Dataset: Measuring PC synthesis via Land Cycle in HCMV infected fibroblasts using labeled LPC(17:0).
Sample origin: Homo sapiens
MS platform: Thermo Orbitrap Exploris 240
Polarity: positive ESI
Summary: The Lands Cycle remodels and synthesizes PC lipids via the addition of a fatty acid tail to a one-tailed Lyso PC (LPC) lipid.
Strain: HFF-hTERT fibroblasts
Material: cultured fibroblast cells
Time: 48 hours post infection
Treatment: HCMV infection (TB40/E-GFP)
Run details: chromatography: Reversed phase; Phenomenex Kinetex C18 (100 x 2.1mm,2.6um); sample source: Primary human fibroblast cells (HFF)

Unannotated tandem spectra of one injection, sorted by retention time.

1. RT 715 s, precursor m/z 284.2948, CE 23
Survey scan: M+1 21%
284.2945   100

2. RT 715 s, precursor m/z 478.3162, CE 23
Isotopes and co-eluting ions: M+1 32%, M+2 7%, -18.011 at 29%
51.6728   83, 55.5100   83, 55.8707   74, 57.3108   85, 62.6799   89, 67.7634   79, 69.3626   87, 88.3250   89, 123.6243   98, 145.8092   100, 150.5659   83, 279.9547   89

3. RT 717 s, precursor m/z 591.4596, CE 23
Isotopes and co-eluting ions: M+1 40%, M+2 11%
364.8126   1, 591.4587   100

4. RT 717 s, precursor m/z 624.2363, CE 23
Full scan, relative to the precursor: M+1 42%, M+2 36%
252.8813   72, 277.7896   85, 295.1037   100, 361.4234   76, 422.6886   78, 608.4632   82

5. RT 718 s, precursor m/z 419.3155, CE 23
84.9432   75, 137.1103   80, 144.1194   92, 239.2838   72, 249.1699   87, 305.2563   85, 363.1720   100, 386.1257   73

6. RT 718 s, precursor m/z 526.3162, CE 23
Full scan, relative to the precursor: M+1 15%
84.8994   42, 93.0162   46, 121.8340   42, 133.0858   62, 175.1098   42, 285.8568   41, 327.2017   79, 406.1198   42, 441.2254   100

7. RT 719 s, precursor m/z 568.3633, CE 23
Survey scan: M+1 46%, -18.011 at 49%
100.8970   67, 142.1067   70, 311.9725   73, 483.2680   100

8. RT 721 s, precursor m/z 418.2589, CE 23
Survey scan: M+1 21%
100.9903   77, 109.9147   85, 150.1180   83, 168.8663   78, 173.9581   86, 259.7357   90, 259.8323   79, 306.1109   100

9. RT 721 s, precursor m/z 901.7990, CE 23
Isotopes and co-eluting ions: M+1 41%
163.0791   8, 272.2967   7, 308.8512   8, 325.3885   7, 325.8897   7, 330.1428   9, 373.7322   7, 601.5159   50, 602.5204   100, 603.5297   38, 604.5347   50

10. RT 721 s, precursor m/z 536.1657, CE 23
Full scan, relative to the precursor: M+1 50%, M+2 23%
60.9847   19, 96.9953   21, 116.9527   20, 183.9822   23, 296.1107   20, 299.0621   100, 352.0681   18, 415.0388   23, 503.1108   27

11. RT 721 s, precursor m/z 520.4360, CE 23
83.3055   82, 91.4923   80, 92.6565   80, 93.9106   91, 99.2154   85, 103.5064   92, 108.6421   93, 121.3779   79, 163.1224   89, 253.5397   87, 312.5993   87, 403.9373   100

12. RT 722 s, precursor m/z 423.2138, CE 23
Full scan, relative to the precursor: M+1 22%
77.9796   1, 84.0059   1, 89.0597   3, 133.0859   2, 191.8040   1, 191.9979   2, 193.8720   1, 213.8144   1, 227.2265   1, 266.1631   1, 423.2142   100

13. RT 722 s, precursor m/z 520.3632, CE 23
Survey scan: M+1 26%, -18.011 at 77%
65.6598   100, 66.2326   73, 77.8894   91, 100.8064   73, 174.4321   75, 185.3362   83, 196.4788   83, 212.4732   83, 274.9854   77

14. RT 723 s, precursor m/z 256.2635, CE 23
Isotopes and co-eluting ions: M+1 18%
256.1859   1, 256.2632   100

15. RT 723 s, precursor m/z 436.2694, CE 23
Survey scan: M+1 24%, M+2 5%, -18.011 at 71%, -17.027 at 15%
157.1362   90, 163.1669   91, 272.1305   94, 275.1580   89, 282.9161   100, 348.3917   99, 365.0223   86

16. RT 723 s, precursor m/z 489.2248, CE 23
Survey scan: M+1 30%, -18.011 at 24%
96.0088   1, 127.1305   1, 150.1354   1, 233.8860   1, 285.8709   1, 367.3690   1, 377.1878   3, 397.2772   1, 418.9975   1, 433.2488   1, 489.2253   100

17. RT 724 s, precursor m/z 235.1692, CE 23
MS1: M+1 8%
62.0668   1, 106.0056   1, 235.1692   100

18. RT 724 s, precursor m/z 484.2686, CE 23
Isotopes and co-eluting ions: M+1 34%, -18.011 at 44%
64.0372   7, 89.0597   15, 133.0860   14, 162.8032   7, 225.2274   9, 399.1786   25, 467.3602   14, 484.2749   100

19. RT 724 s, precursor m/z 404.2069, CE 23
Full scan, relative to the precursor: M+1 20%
74.0654   77, 111.0691   100, 147.9908   92, 217.9309   93, 237.1113   98, 294.6964   97

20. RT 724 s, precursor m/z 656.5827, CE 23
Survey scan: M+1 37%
155.0145   86, 254.7557   100, 342.0187   83, 423.3652   96, 611.0040   76

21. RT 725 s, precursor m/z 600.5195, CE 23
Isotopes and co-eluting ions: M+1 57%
65.8668   85, 100.7927   100, 103.8639   80, 111.2568   85, 122.7773   81, 142.3110   86, 143.8100   77, 167.1819   94, 258.3347   82, 381.9550   95

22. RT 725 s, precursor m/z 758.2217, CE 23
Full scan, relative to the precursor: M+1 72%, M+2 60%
101.8493   3, 149.0450   10, 150.0263   4, 167.0556   15, 216.7727   4, 221.0854   13, 225.0431   9, 239.0953   16, 281.0512   30, 295.1045   8, 299.0617   100, 341.0202   9, 355.0695   42, 359.0291   38, 415.0370   37, 429.0882   59, 475.0020   4, 503.1073   48, 758.2205   6

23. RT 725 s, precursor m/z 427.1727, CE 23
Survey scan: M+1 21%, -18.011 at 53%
56.0441   3, 88.8694   2, 92.0809   3, 97.8700   2, 109.9499   3, 199.9283   2, 202.0657   5, 359.3560   3, 401.6902   3, 424.0432   3, 427.1726   100

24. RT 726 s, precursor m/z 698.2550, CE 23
102.1278   100, 221.0843   42, 239.0940   59, 295.1036   89, 299.0627   26, 301.0638   24, 323.9382   27, 347.8768   30, 369.1223   59, 373.4509   26, 397.3319   29, 481.4221   31, 509.4573   50, 537.4905   61

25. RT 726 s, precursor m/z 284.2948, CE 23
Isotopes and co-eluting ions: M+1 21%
284.2945   100

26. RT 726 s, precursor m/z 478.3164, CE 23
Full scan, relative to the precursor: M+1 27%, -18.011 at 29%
75.9869   100, 140.1519   85, 191.7712   97, 210.8457   87, 434.7781   100

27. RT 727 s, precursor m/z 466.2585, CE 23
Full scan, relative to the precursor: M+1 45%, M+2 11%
70.9070   68, 125.9728   83, 149.9893   82, 185.7754   68, 381.1710   100, 435.2522   71, 440.2892   66

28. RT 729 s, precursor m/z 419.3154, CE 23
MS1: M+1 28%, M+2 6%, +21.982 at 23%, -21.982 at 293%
292.1077   72, 313.9842   70, 334.6771   76, 363.1723   100

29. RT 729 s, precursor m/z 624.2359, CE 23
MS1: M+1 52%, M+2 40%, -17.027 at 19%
71.9197   55, 90.0456   58, 115.9424   49, 202.0889   100, 221.0850   70, 295.1020   66, 440.4716   62, 591.4468   56, 598.3036   61, 605.3754   54

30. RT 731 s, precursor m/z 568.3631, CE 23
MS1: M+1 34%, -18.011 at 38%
83.9931   82, 126.0549   69, 136.0558   59, 136.8496   63, 138.0805   58, 323.1665   59, 387.7447   65, 437.1245   58, 483.2737   100
